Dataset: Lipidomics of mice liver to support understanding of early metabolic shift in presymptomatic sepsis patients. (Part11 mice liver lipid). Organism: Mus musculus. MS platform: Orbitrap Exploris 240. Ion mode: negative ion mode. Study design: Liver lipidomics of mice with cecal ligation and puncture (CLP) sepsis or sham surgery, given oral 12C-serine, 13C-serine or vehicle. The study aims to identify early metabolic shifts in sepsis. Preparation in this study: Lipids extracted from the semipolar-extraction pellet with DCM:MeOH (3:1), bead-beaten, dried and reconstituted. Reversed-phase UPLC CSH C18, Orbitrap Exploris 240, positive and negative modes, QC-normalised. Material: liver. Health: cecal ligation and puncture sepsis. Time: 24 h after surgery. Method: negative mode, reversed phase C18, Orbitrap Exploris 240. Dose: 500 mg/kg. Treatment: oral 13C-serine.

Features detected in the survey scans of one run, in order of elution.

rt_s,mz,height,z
1211,206.994,7.3e4,-
1211,665.844,6.1e4,-
1213,585.830,7.4e4,-
1214,762.773,6.4e4,-
1215,485.886,6.4e4,-
1216,394.890,2.2e5,-
1218,663.846,1.4e5,-
1219,857.776,5.8e4,-
1220,611.832,6.9e4,-
1221,325.906,7.7e4,-
1222,381.958,5.7e4,-
1223,410.956,5.9e4,-
1224,475.886,7.3e4,-
1225,469.913,2.4e5,-
1226,243.953,9.0e4,-
1230,733.830,6.4e4,-
1230,461.159,6.3e4,-
1234,434.862,8.0e4,-
1234,366.874,7.8e4,-
1234,529.146,6.1e4,-
1234,407.187,5.9e4,-
1235,502.850,1.0e5,-
1235,721.804,6.8e4,-
1236,527.872,1.5e5,-
1236,584.814,6.2e4,-
1237,333.938,3.2e5,-
1237,910.775,5.9e4,-
1239,655.815,5.8e4,-
1240,458.867,8.8e4,-
1240,526.854,1.2e5,-
1241,568.840,1.9e5,-
1242,912.788,5.9e4,-
1244,537.901,2.4e5,-
1244,653.817,7.0e4,-
1245,595.859,1.5e5,-
1246,401.925,2.5e5,-
1246,394.890,2.5e5,-
1246,605.888,2.2e5,-
1246,326.903,1.4e5,-
1246,462.878,1.1e5,-
1246,384.862,7.7e4,-
1246,258.916,6.9e4,-
1248,500.852,1.5e5,-
1250,368.907,6.2e4,-
1251,652.802,6.7e4,-
1251,860.773,6.7e4,-
1251,478.944,5.8e4,-
1252,257.919,6.4e4,-
1254,449.855,6.2e4,-
1255,298.887,1.3e5,-
1255,271.921,6.1e4,-
1255,694.785,5.7e4,-
1256,231.932,2.7e5,-
1256,435.894,2.0e5,-
1256,326.903,1.5e5,-
1256,376.952,8.8e4,-
1257,856.768,6.9e4,-
1257,772.802,1.5e5,-
1257,444.939,7.9e4,-
1257,461.881,6.8e4,-
1257,629.828,6.3e4,-
1257,747.805,5.9e4,-
1257,543.873,5.8e4,-
1257,528.852,5.8e4,-
1258,376.903,1.6e5,-
1258,571.868,1.3e5,-
1258,570.837,1.1e5,-
1258,731.832,1.1e5,-
1258,393.894,7.9e4,-
1259,265.951,2.8e5,-
1259,308.916,2.2e5,-
1259,636.827,2.0e5,-
1259,673.875,2.0e5,-
1259,704.814,2.0e5,-
1259,444.891,1.5e5,-
1259,638.824,1.1e5,-
1259,908.774,1.1e5,-
1259,621.861,8.3e4,-
1259,843.820,6.9e4,-
1259,580.866,2.1e5,-
1259,918.805,1.9e5,-
1259,648.853,1.8e5,-
1259,512.878,1.8e5,-
1259,240.929,1.7e5,-
1259,809.847,1.6e5,-
1259,784.830,1.3e5,-
1259,1054.781,1.3e5,-
1259,840.789,1.1e5,-
1259,799.820,1.1e5,-
1259,217.866,1.1e5,-
1259,379.931,1.1e5,-
1259,215.868,1.1e5,-
1259,976.763,9.0e4,-
1259,774.800,9.0e4,-
1259,229.921,6.0e4,-
1260,850.817,3.0e5,-
1260,521.913,2.0e5,-
1260,741.861,1.7e5,-
1260,896.810,1.6e5,-
1260,352.911,1.6e5,-
1260,692.849,1.5e5,-
1260,986.794,1.5e5,-
1260,852.817,1.4e5,-
1260,828.823,1.4e5,1
1260,964.796,1.3e5,-
1260,877.833,1.3e5,-
1260,624.862,1.2e5,-
1260,920.805,1.2e5,-
1260,420.900,9.4e4,-
1260,868.790,9.3e4,-
1260,926.751,8.6e4,-
1260,988.792,8.5e4,-
1260,694.847,8.3e4,-
1260,311.944,7.8e4,-
1260,354.909,7.6e4,-
1260,795.799,7.6e4,-
1260,488.887,7.4e4,-
1260,883.778,7.4e4,-
1260,910.777,7.4e4,-
1260,596.840,7.1e4,-
1260,935.795,6.5e4,-
1261,249.978,3.4e5,-
1261,770.865,3.3e5,1
1261,439.888,2.7e5,-
1261,503.881,2.4e5,-
1261,643.850,2.1e5,-
1261,906.840,2.0e5,-
1261,594.842,1.7e5,-
1261,575.863,1.7e5,-
1261,779.825,1.6e5,-
1261,893.806,1.5e5,-
1261,757.834,1.4e5,-
1261,760.836,1.3e5,-
1261,847.812,1.2e5,-
1261,239.949,1.2e5,-
1261,936.783,1.2e5,-
1261,402.884,1.2e5,-
1261,945.823,1.1e5,-
1261,707.843,1.1e5,-
1261,557.833,1.0e5,-
1261,689.847,1.0e5,-
1261,842.788,9.8e4,-
1261,1042.816,9.5e4,-
1261,556.874,9.4e4,-
1261,775.831,9.3e4,-
1261,408.933,9.1e4,-
1261,810.839,8.6e4,-
1261,664.828,8.4e4,-
1261,931.773,7.9e4,-
1261,1122.767,7.2e4,-
1261,227.493,7.2e4,-
1261,227.894,7.0e4,-
1261,371.901,3.0e5,-
1261,838.853,2.9e5,1
1261,944.808,2.8e5,-
1261,996.822,2.6e5,-
1261,343.994,2.5e5,-
1261,974.827,2.0e5,-
1261,1012.795,2.0e5,-
1261,332.922,1.9e5,-
1261,507.876,1.9e5,-
1261,711.837,1.9e5,-
1261,1064.810,1.5e5,-
1261,227.967,1.4e5,-
1261,203.074,1.4e5,-
1261,824.808,1.4e5,1
1261,915.799,1.3e5,1
1261,938.789,1.3e5,-
1261,1126.777,1.2e5,-
1261,848.812,1.1e5,-
1261,803.827,1.1e5,-
1261,639.856,1.1e5,-
1261,404.881,1.0e5,-
1261,1138.749,9.1e4,-
1261,919.807,8.7e4,-
1261,1004.766,8.7e4,-
1261,834.838,8.5e4,-
1261,800.806,8.4e4,-
1261,1116.752,8.1e4,-
1261,1132.800,7.9e4,-
1261,804.815,7.8e4,-
1261,732.816,7.4e4,-
1261,600.853,6.4e4,-
1261,680.883,6.1e4,-
1262,922.816,3.1e5,1
1262,734.829,2.8e5,1
1262,798.809,2.5e5,-
1262,400.909,2.4e5,-
1262,730.822,2.3e5,-
1262,866.797,2.3e5,1
1262,662.836,2.3e5,-
1262,934.785,2.1e5,-
1262,201.071,2.0e5,-
1262,688.833,1.5e5,-
1262,1002.773,1.5e5,-
1262,870.803,1.4e5,1
1262,960.782,1.4e5,1
1262,1164.745,1.3e5,-
1262,1048.766,1.1e5,-
1262,984.788,1.1e5,-
1262,900.822,9.7e4,-
1262,1072.756,9.0e4,-
1262,1028.771,8.3e4,-
1262,522.915,8.0e4,-
1262,886.778,7.6e4,-
1262,347.003,7.6e4,-
1262,818.791,7.4e4,-
1262,544.908,6.1e4,-
1262,1014.801,6.1e4,-
1263,990.802,2.3e5,-
1263,756.821,1.8e5,-
1263,844.804,1.6e5,-
1263,882.776,1.5e5,-
1263,1058.790,1.4e5,-
1263,1080.783,1.4e5,-
1263,228.964,1.4e5,-
1263,1070.760,1.3e5,-
1263,620.845,1.3e5,-
1263,980.775,1.2e5,-
1263,1142.755,1.1e5,-
1263,1006.780,1.1e5,-
1263,1074.765,1.1e5,-
1263,264.934,1.0e5,-
1263,832.835,1.0e5,-
1263,983.787,9.5e4,-
1263,612.896,9.4e4,-
1263,530.867,9.3e4,-
1263,396.891,8.8e4,-
1263,552.858,7.3e4,-
1263,474.853,6.4e4,-
1263,906.779,6.4e4,-
1263,478.922,6.0e4,-
1263,674.861,6.0e4,-
1263,728.810,6.0e4,-
1263,802.816,2.1e5,-
1263,390.891,1.9e5,-
1263,950.762,1.8e5,-
1263,666.841,1.7e5,-
1263,598.854,1.6e5,-
1263,1064.745,1.6e5,-
1263,1018.752,1.5e5,-
1263,203.082,1.5e5,-
1263,792.796,1.4e5,-
1263,776.814,1.4e5,-
1263,814.789,1.4e5,-
1263,560.886,1.2e5,-
1263,628.873,1.2e5,-
1263,678.814,1.2e5,-
1263,696.860,1.2e5,-
1263,572.855,1.1e5,-
1263,954.765,1.0e5,-
1263,1184.741,9.2e4,-
1263,318.952,7.6e4,-
1263,1042.751,6.9e4,-
1263,838.791,6.4e4,-
1263,698.861,6.1e4,-
1263,260.983,5.7e4,-
1264,254.917,3.0e5,-
1264,594.854,2.3e5,-
1264,928.773,1.5e5,-
1264,860.785,1.4e5,1
1264,708.830,1.4e5,-
1264,764.849,1.4e5,-
1264,912.791,1.3e5,-
1264,996.759,1.2e5,-
1264,746.802,1.2e5,-
1264,610.828,1.1e5,-
1264,542.841,9.0e4,-
1264,462.879,8.6e4,-
1264,872.754,8.2e4,-
1264,682.883,7.3e4,-
1264,1012.735,6.7e4,-
1264,652.811,6.4e4,-
1264,526.867,2.2e5,-
1264,458.880,2.1e5,-
1264,656.825,1.6e5,-
1264,640.843,1.3e5,-
1264,712.837,1.0e5,-
1264,504.869,9.8e4,-
1264,922.756,9.6e4,-
1264,476.921,6.5e4,-
1264,668.795,6.2e4,-
1264,406.865,5.8e4,-
1265,322.904,3.1e5,-
1265,944.748,1.0e5,-
1265,990.742,7.3e4,-
1265,796.799,6.3e4,-
1266,724.810,1.3e5,1
1266,600.811,6.3e4,-
1266,520.850,1.4e5,-
1266,588.837,1.3e5,-
1266,436.884,9.2e4,-
1266,702.816,7.4e4,-
1266,854.769,6.9e4,-
1267,420.841,1.3e5,-
1267,200.859,7.6e4,-
1268,492.898,1.2e5,1
1268,770.801,6.8e4,-
1268,391.887,6.4e4,-
1268,452.862,1.2e5,-
1268,260.873,8.1e4,-
1268,718.793,7.8e4,-
1268,650.808,7.5e4,-
1269,644.850,1.3e5,-
1269,328.861,6.4e4,-
1269,786.780,5.9e4,-
1270,204.940,7.8e4,-
1270,239.949,3.1e5,-
1270,576.863,1.8e5,-
1270,241.946,1.4e5,-
1270,212.911,7.2e4,-
1270,313.968,7.2e4,-
1270,566.841,7.1e4,-
1270,618.786,5.9e4,-
1272,272.959,1.6e5,-
1272,352.854,1.3e5,-
1272,205.988,9.6e4,-
1272,634.828,6.5e4,-
1273,500.784,1.3e5,-
1273,225.798,1.1e5,-
1273,252.927,7.5e4,-
1273,235.827,6.1e4,-
1274,424.911,1.5e5,-
1274,384.874,1.1e5,-
1275,498.853,7.1e4,-
1277,430.867,8.3e4,-
1278,622.856,8.6e4,1
1279,582.820,1.0e5,-
1279,514.833,9.8e4,-
1280,217.866,3.2e5,-
1280,229.920,2.1e5,-
1280,227.894,1.8e5,-
1280,352.854,1.6e5,-
1280,231.918,1.2e5,-
1280,205.988,1.1e5,-
1280,361.889,7.9e4,-
1280,219.862,6.7e4,-
1280,304.870,6.0e4,-
1281,294.893,6.0e4,-
1282,554.869,1.3e5,-
1317,231.932,2.9e5,-
1317,227.894,2.2e5,-
1317,304.870,1.8e5,-
1317,241.946,1.4e5,-
1317,482.811,1.3e5,-
1317,361.889,1.1e5,-
1317,239.903,9.6e4,-
1317,313.968,7.8e4,-
